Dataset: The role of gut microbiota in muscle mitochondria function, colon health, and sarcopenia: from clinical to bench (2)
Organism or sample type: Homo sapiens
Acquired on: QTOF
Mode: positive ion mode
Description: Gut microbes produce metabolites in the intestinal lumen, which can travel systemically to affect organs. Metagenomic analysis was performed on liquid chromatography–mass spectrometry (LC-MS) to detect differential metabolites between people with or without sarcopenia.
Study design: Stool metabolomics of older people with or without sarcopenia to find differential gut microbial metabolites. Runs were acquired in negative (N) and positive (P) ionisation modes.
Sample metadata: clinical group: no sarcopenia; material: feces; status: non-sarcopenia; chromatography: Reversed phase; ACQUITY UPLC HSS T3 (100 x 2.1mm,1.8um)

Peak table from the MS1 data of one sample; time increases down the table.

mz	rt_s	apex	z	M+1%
272.124	84	3.5e2	-	-
96.044	84	3.0e2	-	-
118.086	84	2.7e2	-	-
126.065	84	4.4e2	-	-
78.023	84	3.7e2	-	-
188.127	84	3.6e2	-	-
210.075	85	7.7e2	-	-
123.055	85	6.9e2	-	-
168.064	85	6.3e2	-	-
352.139	85	2.5e2	-	-
193.133	87	3.6e2	-	-
145.007	87	8.3e2	-	-
239.139	89	4.8e2	-	-
164.117	89	4.5e2	-	-
366.201	89	3.5e2	-	-
419.203	89	3.5e2	-	-
166.086	89	4.4e2	-	-
94.041	89	4.1e2	-	-
83.060	89	3.7e2	-	-
268.104	89	2.7e2	-	-
105.045	90	7.8e2	-	-
113.964	90	7.3e2	-	-
229.154	90	5.6e2	-	-
155.081	90	6.2e2	-	-
224.127	91	5.3e2	-	-
273.144	91	3.4e2	-	-
271.165	91	2.4e2	-	-
302.207	92	5.6e2	-	-
180.138	92	9.4e2	-	-
205.969	92	7.5e2	-	-
126.022	92	5.8e2	-	-
287.971	92	4.3e2	-	-
165.077	92	4.0e2	-	-
126.999	92	3.5e2	-	-
143.019	93	5.8e2	-	-
246.995	93	5.0e2	-	-
216.122	93	4.6e2	-	-
84.045	93	3.3e2	-	-
283.983	93	3.0e2	-	-
345.201	94	9.5e2	-	-
184.059	94	4.3e2	-	-
107.967	94	3.3e2	-	-
219.133	94	1.0e3	-	-
245.160	94	5.7e2	-	-
141.040	95	7.7e2	-	-
190.988	95	3.9e2	-	-
264.089	96	6.4e2	-	-
190.107	96	5.7e2	-	-
290.138	96	5.4e2	-	-
183.112	96	4.4e2	-	-
124.076	96	3.1e2	-	-
220.117	96	2.8e2	-	-
108.962	96	2.5e2	-	-
112.953	96	5.8e2	-	-
267.134	96	5.2e2	-	-
183.051	96	4.8e2	-	-
382.149	96	4.2e2	-	-
189.992	96	3.4e2	-	-
251.141	96	3.1e2	-	-
229.118	97	5.9e2	-	-
330.131	97	4.7e2	-	-
96.962	97	4.4e2	-	-
81.033	97	3.6e2	-	-
70.943	97	3.4e2	-	-
158.937	97	6.1e2	-	-
129.055	97	5.8e2	-	-
243.084	97	4.6e2	-	-
142.954	97	4.1e2	-	-
141.005	97	3.3e2	-	-
398.203	97	2.6e2	-	-
208.096	98	6.0e2	-	-
170.081	98	5.5e2	-	-
86.061	98	4.4e2	-	-
100.944	98	4.4e2	-	-
240.122	98	3.2e2	-	-
70.958	98	8.1e2	-	-
177.948	98	6.3e2	-	-
53.020	98	6.3e2	-	-
289.939	98	5.8e2	-	-
359.217	98	5.5e2	-	-
206.081	98	4.9e2	-	-
200.092	98	4.0e2	-	-
111.044	98	2.9e2	-	-
199.107	99	6.0e2	-	-
91.015	99	5.2e2	-	-
74.932	99	4.2e2	-	-
251.102	99	2.8e2	-	-
159.150	99	2.5e2	-	-
211.108	99	5.4e2	-	-
168.065	99	4.1e2	-	-
127.956	99	3.8e2	-	-
200.139	99	3.2e2	-	-
186.035	99	3.1e2	-	-
152.070	99	2.7e2	-	-
246.145	100	9.0e2	-	-
229.154	100	8.3e2	-	-
111.984	100	4.3e2	-	-
254.102	100	3.2e2	-	-
171.966	100	8.2e2	-	-
212.091	100	5.4e2	-	-
430.156	100	5.3e2	-	-
116.070	100	3.2e2	-	-
145.133	100	2.8e2	-	-
157.974	101	8.8e2	-	-
142.062	101	7.6e2	-	-
182.081	101	6.6e2	-	-
258.134	101	3.0e2	-	-
190.086	101	4.3e2	-	-
159.970	101	3.4e2	-	-
131.930	102	8.3e2	-	-
224.091	102	6.2e2	-	-
81.045	102	3.0e2	-	-
325.176	102	2.7e2	-	-
99.979	102	1.0e3	-	-
216.102	102	4.5e2	-	-
81.033	102	3.9e2	-	-
411.136	102	3.1e2	-	-
222.112	103	6.6e2	-	-
245.982	103	5.9e2	-	-
100.112	103	4.0e2	-	-
225.123	103	3.6e2	-	-
132.102	103	1.1e3	-	-
252.122	103	6.3e2	-	-
152.986	103	5.8e2	-	-
143.118	103	5.6e2	-	-
69.516	103	4.7e2	-	-
170.002	104	8.2e2	-	-
171.981	104	6.3e2	-	-
371.145	104	6.3e2	-	-
191.022	104	4.9e2	-	-
132.958	104	4.4e2	-	-
245.150	104	3.9e2	-	-
192.102	104	3.9e2	-	-
104.108	104	3.4e2	-	-
70.981	104	9.0e2	-	-
187.082	104	5.0e2	-	-
159.112	104	2.9e2	-	-
238.107	105	7.1e2	-	-
295.165	105	6.9e2	-	-
217.038	105	3.2e2	-	-
178.086	105	8.2e2	-	-
227.139	105	3.6e2	-	-
185.128	105	3.6e2	-	-
151.061	105	3.4e2	-	-
127.074	105	2.7e2	-	-
153.979	106	4.5e2	-	-
136.040	106	4.1e2	-	-
170.081	106	4.1e2	-	-
237.124	106	3.8e2	-	-
215.990	106	3.5e2	-	-
254.139	106	1.0e3	-	-
329.207	106	9.8e2	-	-
250.094	106	7.1e2	-	-
223.108	106	4.4e2	-	-
191.082	106	2.8e2	-	-
295.129	106	2.8e2	-	-
240.123	107	4.6e2	-	-
255.135	107	4.0e2	-	-
164.070	107	3.2e2	-	-
107.967	107	2.3e2	-	-
209.129	107	1.0e3	-	-
324.228	107	7.1e2	-	-
228.134	107	7.1e2	-	-
156.139	107	6.0e2	-	-
279.170	107	3.8e2	-	-
221.092	108	3.4e2	-	-
390.652	108	3.3e2	-	-
91.055	108	1.0e3	-	-
339.040	108	7.5e2	-	-
232.153	108	5.5e2	-	-
188.068	108	5.0e2	-	-
280.026	108	4.3e2	-	-
302.004	108	3.5e2	-	-
324.144	108	3.2e2	-	-
204.033	109	9.9e2	-	-
93.070	109	9.1e2	-	-
267.029	109	8.7e2	-	-
175.008	109	7.4e2	-	-
210.050	109	6.7e2	-	-
105.045	109	5.0e2	-	-
248.077	109	3.8e2	-	-
223.144	109	3.7e2	-	-
226.108	109	3.7e2	-	-
148.112	109	3.6e2	-	-
275.196	109	3.1e2	-	-
170.129	109	5.8e2	-	-
195.113	110	5.1e2	-	-
199.107	110	5.1e2	-	-
257.160	110	3.8e2	-	-
207.112	110	8.4e2	-	-
125.026	110	5.9e2	-	-
134.097	110	3.7e2	-	-
123.079	111	8.0e2	-	-
236.103	111	7.8e2	-	-
124.086	111	6.1e2	-	-
249.125	111	1.1e3	-	-
176.070	111	8.4e2	-	-
227.102	111	8.2e2	-	-
167.056	111	7.6e2	-	-
71.953	111	4.5e2	-	-
